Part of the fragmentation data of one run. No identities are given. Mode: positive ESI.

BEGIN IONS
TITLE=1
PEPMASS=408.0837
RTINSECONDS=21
230.0229 7
258.0170 39
286.0108 100
304.0205 57
331.0235 18
332.0497 9
362.0205 16
END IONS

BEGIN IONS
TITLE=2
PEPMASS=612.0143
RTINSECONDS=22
112.8968 100
114.8934 59
136.9391 51
218.9434 28
234.9147 68
268.8329 41
270.8273 52
276.9024 37
292.8751 74
294.8761 70
296.8755 28
300.9459 36
308.8478 27
316.9182 32
333.8966 23
378.6723 23
486.7040 27
513.8802 30
END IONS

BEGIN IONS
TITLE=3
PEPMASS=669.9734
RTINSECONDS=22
112.8947 49
114.8928 29
136.9392 25
218.9396 19
234.9154 31
268.8338 49
270.8294 22
276.9058 26
292.8745 100
293.8787 28
294.8722 38
308.8532 22
316.9263 25
322.7110 22
472.8528 20
484.7422 20
546.9537 25
571.8379 35
END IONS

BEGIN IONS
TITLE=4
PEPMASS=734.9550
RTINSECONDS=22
112.8964 23
136.9380 16
218.9439 18
276.9009 25
284.8028 17
292.8743 100
300.9454 19
308.8482 19
316.9195 22
456.8808 34
472.8538 29
538.7139 19
538.8827 26
554.8580 65
570.8259 32
578.9077 14
636.6865 18
636.8637 43
END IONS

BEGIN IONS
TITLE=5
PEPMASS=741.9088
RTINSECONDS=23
112.8950 83
114.8884 22
218.9454 38
268.8347 79
276.9017 30
292.8761 100
294.8744 77
316.9237 39
320.7247 20
322.7017 20
332.8903 33
344.7581 20
474.8545 40
484.7294 32
530.8057 25
560.6520 35
574.8310 26
643.8652 37
END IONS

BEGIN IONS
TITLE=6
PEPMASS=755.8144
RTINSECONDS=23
112.8934 43
136.9396 33
218.9408 18
234.9209 14
268.8274 29
270.8325 46
292.8746 100
294.8715 74
295.8784 25
300.9453 23
316.9120 16
366.8364 40
426.7671 18
500.7046 33
532.8057 27
616.5943 22
622.7495 22
657.7888 30
END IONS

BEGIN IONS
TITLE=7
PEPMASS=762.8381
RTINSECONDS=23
112.8956 39
268.8288 75
270.8303 67
276.9002 44
292.8772 89
294.8719 77
310.8454 44
468.7819 46
484.7190 41
490.8333 38
500.7019 56
500.8797 36
508.7705 70
566.7504 60
582.7028 44
598.6682 36
664.7060 100
762.8467 53
END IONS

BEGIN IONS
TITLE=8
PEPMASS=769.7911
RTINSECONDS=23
112.8957 38
114.8905 21
136.9394 34
218.9402 29
234.9118 34
268.8325 33
276.9070 26
292.8771 100
293.8736 21
294.8740 65
300.9472 31
308.8474 32
472.8570 40
491.8240 24
506.7565 21
548.7798 25
588.8083 41
769.8015 61
END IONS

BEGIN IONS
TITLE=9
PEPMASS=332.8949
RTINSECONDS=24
136.9402 100
234.9174 69
332.8934 18
END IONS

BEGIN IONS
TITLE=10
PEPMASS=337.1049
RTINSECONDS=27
94.9318 4
96.9293 2
112.8953 4
136.9379 4
138.9374 12
140.9411 3
176.8794 4
178.8712 7
196.8739 2
236.9165 19
238.9075 8
238.9313 3
250.8714 2
254.8508 6
254.9855 9
255.0870 4
292.8813 6
337.1060 100
END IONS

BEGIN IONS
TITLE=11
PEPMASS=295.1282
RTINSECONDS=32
105.0716 9
112.8983 18
114.8944 23
136.9405 66
162.0338 9
162.0438 20
204.0970 6
215.8914 3
235.0499 24
237.0958 10
249.2164 11
277.2097 11
277.2207 33
278.1433 4
295.1300 100
END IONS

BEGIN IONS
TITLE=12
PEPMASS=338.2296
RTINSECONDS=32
157.1081 13
193.1603 9
223.0574 10
230.0300 41
278.9529 38
278.9654 17
279.0891 11
279.1533 100
279.1747 8
290.0635 58
303.1854 6
320.2082 24
321.1471 18
END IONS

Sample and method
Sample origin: Homo sapiens
Material: plasma
Clinical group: metabolic syndrome
Time: visit 4
Dataset: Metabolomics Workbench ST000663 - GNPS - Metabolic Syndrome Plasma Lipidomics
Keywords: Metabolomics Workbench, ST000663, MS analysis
